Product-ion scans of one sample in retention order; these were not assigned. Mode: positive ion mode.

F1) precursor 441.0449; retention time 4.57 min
#m/z|rel. int.
140.0525|100
141.0543|9
142.0471|11
157.0755|4
157.1068|4
168.9155|4
183.0572|6
221.0760|4
407.0469|7
409.0492|5
421.0324|29
422.0333|4
423.0274|33
424.0293|13
425.0274|12
439.0453|10
439.1796|4
441.0510|19

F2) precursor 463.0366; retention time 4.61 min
#m/z|rel. int.
98.0071|9
117.0102|4
122.9773|3
124.9736|4
125.0290|5
140.0531|100
141.0553|9
142.0478|6
157.0787|3
172.9516|3
183.0595|3
197.0366|3
259.0370|3
425.0601|12
426.0657|4
427.0609|9
461.0382|21
463.0359|41

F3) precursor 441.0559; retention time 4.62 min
#m/z|rel. int.
98.0062|9
105.0327|8
140.0532|100
141.0105|8
141.0537|13
151.0308|13
157.0785|27
164.0525|7
189.0079|8
221.0742|35
250.9781|11
252.9742|10
254.9908|12
407.0512|36
408.0539|8
409.0501|27
423.0286|8
441.0547|9

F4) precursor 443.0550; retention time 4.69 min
#m/z|rel. int.
98.0073|8
112.0213|10
113.0146|15
115.0529|9
125.0317|8
138.0367|9
140.0527|100
141.0544|17
142.0491|11
151.0316|16
157.0786|35
221.0750|29
250.9770|10
252.9766|13
407.0511|27
409.0489|40
410.0546|18
423.0240|13

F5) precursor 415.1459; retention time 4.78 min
#m/z|rel. int.
105.0683|6
133.0648|20
134.0966|9
141.0925|6
188.0534|20
211.0051|6
281.1386|6
413.2288|4
415.1456|100

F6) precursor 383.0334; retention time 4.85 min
#m/z|rel. int.
117.0688|39
122.9769|12
124.9724|19
145.0654|12
148.9916|11
153.0473|40
154.0524|10
155.0441|27
181.0414|30
183.0375|11
189.0234|19
252.9952|96
254.9923|100
255.9984|12
256.9893|42
381.0350|38
381.2063|14
383.0337|44

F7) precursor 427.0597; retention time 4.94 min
#m/z|rel. int.
98.0057|5
122.9759|10
123.0440|7
124.9735|6
125.0300|5
140.0530|100
141.0548|5
142.0496|5
157.0790|6
169.0412|4
197.0370|6
233.0105|4
237.1057|4
407.0518|5
409.0488|14
411.0438|4
425.0595|21
427.0601|27

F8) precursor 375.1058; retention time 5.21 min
#m/z|rel. int.
95.0534|6
115.0304|8
119.0848|39
120.0874|8
129.0684|7
140.0526|17
143.0276|12
147.0805|45
155.0602|19
157.0608|16
159.1216|7
183.0559|13
219.0333|100
221.0320|52
222.0341|6
283.2050|5
342.2159|7
375.1059|57

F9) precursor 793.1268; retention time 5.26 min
#m/z|rel. int.
249.1082|6
285.1060|9
361.1082|16
362.1187|5
381.0562|21
382.0610|9
383.0565|13
397.0872|100
398.0905|26
399.0847|82
400.0886|14
401.0819|11
415.1393|7
417.0350|64
418.0374|16
419.0305|68
420.0346|18
421.0277|13

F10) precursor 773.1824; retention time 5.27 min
#m/z|rel. int.
285.0966|8
361.1094|9
361.1744|6
379.2087|6
397.0877|100
398.0914|44
399.0844|62
399.1322|6
400.0833|17
401.0835|19
402.0832|8

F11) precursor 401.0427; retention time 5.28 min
#m/z|rel. int.
103.0550|8
124.9730|9
139.0299|16
140.0526|64
141.0276|40
141.0554|9
142.0478|12
167.0252|9
169.0219|15
177.0043|16
179.0014|10
205.0000|7
240.9752|14
242.9725|45
244.9692|7
296.2960|6
399.0450|100
401.0424|22

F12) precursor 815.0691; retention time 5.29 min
#m/z|rel. int.
249.1074|7
271.0895|6
307.0641|8
309.0637|2
381.0546|24
382.0598|7
383.0541|20
384.0566|5
385.0504|2
415.1455|3
417.0332|62
418.0331|24
419.0298|100
420.0326|20
420.0970|3
421.0269|32
422.0286|6
423.0254|7

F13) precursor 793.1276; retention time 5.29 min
#m/z|rel. int.
140.0517|7
285.1047|8
307.0669|7
361.1103|12
381.0569|21
382.0596|7
383.0533|9
397.0413|6
397.0854|100
398.0882|19
399.0832|68
400.0875|9
401.0792|8
417.0318|54
419.0294|56
420.0342|10
421.0278|16
460.0520|7

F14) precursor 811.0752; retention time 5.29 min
#m/z|rel. int.
140.0527|5
249.1061|8
271.0850|7
272.0908|3
307.0626|4
381.0553|39
382.0575|7
383.0531|15
384.0577|4
415.1440|10
416.1478|5
417.0329|100
417.1441|4
418.0344|16
419.0282|58
419.1135|3
420.0327|12
421.0253|11

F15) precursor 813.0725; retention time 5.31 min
#m/z|rel. int.
249.1015|16
271.0958|6
307.0584|10
309.1680|4
381.0570|35
382.0611|10
383.0535|26
384.0505|6
412.2788|4
415.1494|6
416.1465|14
417.0330|100
418.0327|33
419.0304|95
420.0340|25
421.0271|20
422.0995|5
437.0324|6

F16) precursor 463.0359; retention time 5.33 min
#m/z|rel. int.
98.0063|5
140.0526|100
141.0565|5
142.0476|5
157.0809|12
183.0585|21
407.0481|7
409.0439|7
410.0474|4
411.0430|5
425.0622|24
426.0645|5
427.0595|24
428.0604|8
429.0543|13
445.0253|5
461.0422|6
463.0345|13

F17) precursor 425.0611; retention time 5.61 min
#m/z|rel. int.
98.0047|11
113.0185|4
134.0958|18
140.0525|100
141.0097|5
141.0554|10
145.0431|4
157.0784|32
173.0385|10
183.0591|17
184.0592|4
188.0524|9
209.0127|55
211.0102|7
219.0951|33
270.9904|5
324.3244|4
425.0598|12

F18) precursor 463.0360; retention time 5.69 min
#m/z|rel. int.
140.0532|100
141.0543|23
142.0477|7
157.0792|22
158.0815|7
183.0588|12
270.9857|6
387.1890|6
389.0937|7
409.0490|10
425.0655|13
427.0572|19
445.0274|7
460.2505|10
461.0395|5
461.2567|13
463.0350|22

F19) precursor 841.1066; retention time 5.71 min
#m/z|rel. int.
263.1214|6
264.1192|3
285.1032|8
286.1060|2
287.1116|2
321.0833|2
395.0717|100
396.0761|20
397.0703|61
398.0720|16
399.0667|10
431.0498|91
432.0504|13
433.0467|79
433.1121|3
434.0500|17
435.0444|22
436.0435|6

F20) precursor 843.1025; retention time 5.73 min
#m/z|rel. int.
140.0516|8
263.1225|8
285.1035|11
286.1050|4
361.2395|4
395.0727|81
396.0720|29
397.0704|78
398.0719|12
399.0673|18
400.0679|4
431.0495|100
432.0528|26
433.0475|84
434.0475|23
435.0421|43
436.0472|13
437.0438|5

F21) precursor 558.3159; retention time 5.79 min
#m/z|rel. int.
221.0917|6
288.1568|26
289.1653|15
293.1472|12
349.1444|8
361.2360|5
388.2138|10
389.2147|9
455.2900|22
456.2853|6
558.3177|100

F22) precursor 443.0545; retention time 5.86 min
#m/z|rel. int.
98.0059|9
112.0198|8
122.9739|7
126.0372|18
140.0528|100
141.0557|14
142.0493|12
179.0008|13
192.9831|10
206.9957|6
219.0929|12
228.9527|9
229.0159|8
242.9721|23
407.0697|9
427.2983|7
441.0582|32
443.0516|63

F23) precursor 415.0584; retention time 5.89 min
#m/z|rel. int.
117.0684|22
124.9724|15
126.9706|12
140.0528|58
153.0475|25
155.0431|37
181.0419|13
183.0380|21
191.0205|20
219.0143|14
254.9924|16
256.9892|87
257.9931|23
258.9861|16
375.0859|14
377.0836|16
413.0603|100
415.0592|22

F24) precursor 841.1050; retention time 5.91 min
#m/z|rel. int.
140.0504|3
265.1194|2
285.1009|4
395.0717|91
396.0745|18
397.0691|54
398.0720|11
399.0655|14
431.0495|100
432.0519|20
433.0460|83
434.0490|12
435.0414|22
436.0441|3

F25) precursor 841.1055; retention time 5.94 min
#m/z|rel. int.
285.1044|7
331.1807|3
359.0826|3
395.0718|100
395.1226|8
396.0761|20
397.0705|64
398.0697|19
399.0635|12
409.0735|3
431.0494|71
432.0511|20
433.0457|83
433.1107|5
434.0508|20
435.0424|20
436.0436|3
437.0461|3

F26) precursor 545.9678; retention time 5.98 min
#m/z|rel. int.
112.0223|55
124.9738|6
143.0631|100
144.0647|13
145.0590|7
152.0036|19
153.9991|16
170.9515|7
172.9485|9
187.9798|67
189.9769|64
191.9732|10
254.1016|16
375.9156|7
401.9145|6
403.9143|6
543.9776|22
545.9679|53

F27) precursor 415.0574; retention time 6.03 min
#m/z|rel. int.
115.0527|13
117.0697|27
124.9724|12
140.0525|30
145.0632|11
153.0463|14
155.0434|34
181.0421|11
183.0381|15
191.0210|14
193.0183|14
254.9898|20
255.9945|11
256.9892|100
257.9935|21
258.9844|12
413.0612|84
415.0583|16

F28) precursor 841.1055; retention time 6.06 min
#m/z|rel. int.
263.1213|7
285.1039|24
286.1054|4
395.0728|38
396.0757|6
397.0703|21
398.0715|3
399.0662|2
431.0499|99
432.0522|20
433.0475|100
434.0493|16
435.0437|21
436.0455|3

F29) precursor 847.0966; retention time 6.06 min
#m/z|rel. int.
263.1205|8
285.1036|18
286.1057|7
287.1006|3
395.0720|15
396.0750|4
397.0696|30
398.0722|7
399.0674|12
400.0688|4
431.0483|17
432.0520|10
433.0468|100
434.0491|25
435.0436|78
436.0466|17
437.0400|12
438.0405|3

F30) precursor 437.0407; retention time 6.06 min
#m/z|rel. int.
140.0524|13
141.0522|8
206.9982|7
285.1026|12
286.1059|14
287.1017|7
396.0754|9
397.0672|53
398.0748|26
399.0673|32
400.0701|10
401.0668|5
434.0452|8
435.0435|100
435.1374|8
437.0396|26

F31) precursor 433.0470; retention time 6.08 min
#m/z|rel. int.
107.0485|2
124.0747|3
140.0528|15
141.0553|2
263.1220|7
264.1276|2
285.1048|28
286.1074|4
321.0800|4
323.0853|2
395.0732|50
395.1315|3
396.0755|12
397.0698|48
398.0734|9
399.0671|11
431.0500|68
433.0471|100

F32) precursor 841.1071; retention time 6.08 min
#m/z|rel. int.
140.0529|3
263.1222|12
264.1239|2
285.1044|33
286.1070|5
321.0808|2
395.0743|61
396.0765|11
397.0717|33
398.0733|4
399.0687|4
431.0524|100
432.0533|32
433.0493|100
434.0501|21
435.0445|35
436.0476|3

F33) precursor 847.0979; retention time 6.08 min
#m/z|rel. int.
263.1218|5
285.1046|20
286.1067|6
287.1012|2
395.0732|15
396.0748|5
397.0706|31
398.0740|7
399.0674|12
400.0704|3
431.0507|23
432.0530|9
433.0481|100
434.0508|33
435.0453|85
436.0468|16
437.0416|17
438.0452|3

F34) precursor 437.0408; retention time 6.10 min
#m/z|rel. int.
124.0753|6
140.0520|9
142.0517|9
242.9762|6
263.1197|8
265.1239|5
285.1037|20
287.0960|6
397.0703|25
399.0684|23
400.0752|5
434.0480|12
435.0434|100
437.0420|38

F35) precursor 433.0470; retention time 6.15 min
#m/z|rel. int.
124.0770|7
140.0516|19
141.0528|3
221.1377|4
263.1212|14
285.1047|32
286.1043|6
323.0746|5
395.0723|48
396.0714|11
397.0700|44
398.0716|10
399.0699|14
431.0490|61
433.0479|100

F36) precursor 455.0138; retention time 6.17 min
#m/z|rel. int.
115.0514|14
117.0687|17
119.0844|15
140.0522|23
146.0718|19
147.0788|15
153.0456|35
154.0522|21
155.0439|19
156.0506|15
168.9233|18
234.9721|12
296.9440|49
297.9482|11
298.9416|100
300.9401|43
453.0135|27
455.0128|59

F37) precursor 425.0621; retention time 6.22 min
#m/z|rel. int.
98.0065|6
99.0124|7
134.0967|3
140.0530|100
141.0569|6
142.0479|4
157.0800|15
158.0784|4
183.0606|12
237.1097|3
389.0823|3
423.2111|4
425.0601|19

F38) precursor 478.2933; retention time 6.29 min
#m/z|rel. int.
108.0844|2
113.0869|3
139.0975|2
159.1200|2
163.1104|3
189.1254|6
207.0840|3
343.2144|2
378.2879|2
396.2872|7
418.2644|3
435.0424|3
460.2872|2
478.2932|100

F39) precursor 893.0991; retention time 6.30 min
#m/z|rel. int.
285.1010|7
389.1110|6
395.0725|12
431.0475|22
433.0474|20
447.0678|79
448.0727|26
449.0664|47
450.0675|8
451.0623|9
478.2917|8
479.2960|6
483.0450|100
484.0473|26
485.0421|84
486.0434|22
487.0362|16
488.0434|6

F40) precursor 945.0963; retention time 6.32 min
#m/z|rel. int.
206.9969|2
241.0758|2
389.1093|4
425.0858|2
447.0691|100
448.0714|22
449.0657|61
450.0674|12
451.0619|7
478.2916|2
483.0460|100
484.0478|20
485.0429|92
486.0451|21
487.0401|26
488.0410|3

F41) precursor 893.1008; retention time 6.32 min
#m/z|rel. int.
206.9973|7
285.1020|10
389.1036|8
395.0733|14
397.0681|10
431.0489|38
433.0432|27
434.0500|7
447.0672|96
448.0674|21
449.0647|71
450.0681|15
451.0640|8
483.0443|98
484.0450|29
485.0409|100
486.0407|20
487.0388|28

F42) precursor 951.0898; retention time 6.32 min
#m/z|rel. int.
219.0961|2
389.1082|3
447.0678|35
448.0708|16
449.0655|81
450.0678|22
451.0628|24
452.0654|8
483.0447|26
484.0479|9
485.0421|100
486.0445|27
487.0400|62
488.0417|15
489.0364|14
490.0356|2

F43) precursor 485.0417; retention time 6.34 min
#m/z|rel. int.
134.0961|3
143.0259|5
145.0227|4
171.0209|3
179.0020|5
181.0002|5
188.0528|17
206.9981|6
208.9915|4
268.1315|5
389.1026|3
447.0672|100
448.0728|18
449.0648|69
450.0674|21
451.0591|14
483.0419|36
485.0409|57

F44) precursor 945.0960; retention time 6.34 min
#m/z|rel. int.
206.9981|3
219.0950|2
389.1086|5
425.0847|3
447.0703|100
448.0717|29
449.0667|80
450.0685|14
451.0634|9
483.0468|96
484.0480|26
485.0439|90
486.0454|23
487.0402|26
488.0408|3

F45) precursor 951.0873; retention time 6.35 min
#m/z|rel. int.
241.0768|2
389.1076|3
391.1047|2
447.0679|42
448.0718|13
449.0658|88
450.0678|22
451.0633|29
452.0650|6
483.0447|23
484.0464|11
485.0428|100
486.0457|26
487.0398|80
488.0422|16
489.0371|12
490.0367|2

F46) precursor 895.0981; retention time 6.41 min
#m/z|rel. int.
395.0697|11
397.0727|9
431.0505|19
433.0443|20
434.0480|7
435.0479|8
447.0679|80
448.0714|22
449.0648|72
450.0692|19
451.0605|12
483.0439|88
484.0470|21
485.0413|100
486.0430|39
487.0373|32
488.0376|6
489.0359|6

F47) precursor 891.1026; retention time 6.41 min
#m/z|rel. int.
219.0950|4
285.1037|5
389.1068|6
395.0719|13
397.0685|4
431.0473|21
433.0465|25
434.0430|5
447.0679|87
448.0702|18
449.0640|37
450.0640|11
451.0627|4
483.0449|100
484.0488|31
485.0419|70
486.0435|21
487.0363|9

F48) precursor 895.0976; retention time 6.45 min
#m/z|rel. int.
285.1052|5
395.0723|12
397.0688|11
431.0494|15
433.0468|18
434.0496|11
435.0449|7
447.0679|61
448.0699|17
449.0656|54
450.0696|13
451.0626|14
483.0447|85
484.0457|19
485.0424|100
486.0434|25
487.0397|36
488.0399|10

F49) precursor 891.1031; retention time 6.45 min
#m/z|rel. int.
241.0790|5
285.1024|5
389.1098|4
395.0735|11
427.0749|4
431.0513|27
432.0541|4
433.0452|11
434.0457|4
447.0682|64
448.0705|19
449.0659|27
450.0660|8
483.0449|100
484.0495|24
485.0414|68
486.0458|11
487.0404|9

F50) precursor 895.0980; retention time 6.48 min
#m/z|rel. int.
285.1043|9
389.1102|6
395.0708|10
397.0678|7
431.0483|11
433.0456|21
435.0402|9
447.0675|59
448.0720|20
449.0645|56
450.0668|14
451.0636|13
483.0443|75
484.0464|15
485.0412|100
486.0427|21
487.0386|33
488.0427|7

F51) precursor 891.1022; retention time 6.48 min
#m/z|rel. int.
206.9975|6
389.1104|7
395.0719|11
397.0744|4
431.0489|17
433.0471|20
435.0417|4
447.0675|71
448.0734|17
449.0655|35
450.0705|4
451.0600|6
478.2943|5
483.0441|100
484.0461|28
485.0413|75
486.0418|12
487.0347|9

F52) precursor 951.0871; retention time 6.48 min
#m/z|rel. int.
219.0944|4
221.1035|6
276.1197|5
447.0659|42
448.0704|18
449.0650|62
450.0657|22
451.0611|22
452.0668|5
483.0443|34
484.0451|7
485.0421|100
486.0447|28
487.0400|55
488.0403|19
489.0372|13
490.0457|7
494.2863|18

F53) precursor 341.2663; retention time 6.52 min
#m/z|rel. int.
341.2660|100

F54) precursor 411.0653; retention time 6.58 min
#m/z|rel. int.
117.0697|28
122.9758|21
124.9735|10
140.0532|22
145.0649|14
148.9911|7
153.0468|52
155.0434|21
181.0411|26
189.0231|18
191.0204|11
252.9951|87
253.9981|13
254.9923|100
255.9957|11
256.9891|24
409.0672|38
411.0655|53

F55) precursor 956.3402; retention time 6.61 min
#m/z|rel. int.
208.0952|3
216.0992|2
276.1212|74
277.1249|12
447.0676|5
449.0619|6
462.2588|2
476.2761|5
483.0431|3
485.0399|3
487.0369|3
494.2880|100
495.2907|33
496.2959|5

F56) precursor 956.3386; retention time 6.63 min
#m/z|rel. int.
208.0934|3
250.1045|4
276.1213|64
277.1232|11
447.0648|8
448.0713|2
449.0630|5
450.0666|2
451.0602|2
462.2614|5
476.2770|9
483.0440|2
485.0413|4
487.0405|2
494.2883|100
495.2887|29
496.2969|7

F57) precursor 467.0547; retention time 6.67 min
#m/z|rel. int.
134.0969|100
135.0990|23
143.0253|20
144.0332|15
145.0228|32
180.9998|52
182.0033|14
182.9970|43
188.0528|17
208.9944|33
210.9924|17
219.0950|98
220.0986|34
221.0928|28
244.9717|19
245.9725|16
246.9686|89
247.9687|15

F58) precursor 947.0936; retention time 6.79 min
#m/z|rel. int.
206.9977|5
219.0947|6
241.0774|5
389.1087|6
425.0904|4
427.0821|8
447.0686|91
448.0715|23
449.0659|74
450.0685|23
451.0621|12
483.0446|91
484.0502|15
485.0410|100
486.0442|28
487.0395|29
488.0421|9
489.0347|6

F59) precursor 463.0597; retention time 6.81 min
#m/z|rel. int.
134.0972|75
135.0997|10
143.0259|24
144.0336|9
145.0237|12
171.0202|7
179.0023|46
181.0002|29
188.0533|17
206.9978|28
208.9946|21
219.0959|100
220.0983|17
221.0907|6
242.9746|31
244.9711|43
246.9673|10
463.0588|11

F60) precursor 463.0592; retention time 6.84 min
#m/z|rel. int.
134.0960|79
135.1004|11
143.0254|22
144.0312|8
145.0237|10
171.0202|7
179.0019|31
180.9996|25
188.0525|22
206.9972|27
208.9946|17
219.0957|100
220.0968|19
242.9750|34
244.9709|47
245.9734|5
246.9678|16
463.0574|8

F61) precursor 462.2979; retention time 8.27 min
#m/z|rel. int.
134.0972|5
136.1125|9
139.0990|8
181.0006|4
206.9974|6
210.9935|6
219.0989|14
220.0980|6
242.9756|5
244.9678|6
376.1681|5
380.2964|11
381.2932|8
462.2959|100

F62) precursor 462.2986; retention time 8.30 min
#m/z|rel. int.
131.0831|1
139.0959|1
206.9979|1
208.9960|1
219.0974|2
244.9710|1
246.9685|1
284.2406|2
380.2940|11
381.3013|4
402.2789|2
462.2985|100

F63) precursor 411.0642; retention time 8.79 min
#m/z|rel. int.
117.0685|31
122.9753|11
124.9748|21
140.0526|100
141.0589|17
153.0464|26
154.0521|11
182.0454|10
189.0252|13
191.0193|11
252.9949|49
254.9929|57
255.9971|10
256.9874|20
391.0790|10
392.0763|10
409.0671|42
411.0649|40

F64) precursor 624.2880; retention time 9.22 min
#m/z|rel. int.
422.2440|13
477.2226|9
485.2353|9
486.2064|10
499.2153|12
503.2451|10
505.2479|10
517.2619|9
536.2770|9
545.2543|100
546.2570|57
547.2650|13
564.2686|12
573.2510|41
574.2519|19
605.2762|34
606.2733|14
624.2882|95

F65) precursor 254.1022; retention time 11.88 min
#m/z|rel. int.
172.0982|100
173.0990|15
174.1060|3
186.1138|10
194.0784|12
254.1009|25

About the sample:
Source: Cyanobacteria
MS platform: maXis
Title: Cyanobacteria Plate 32 33 34
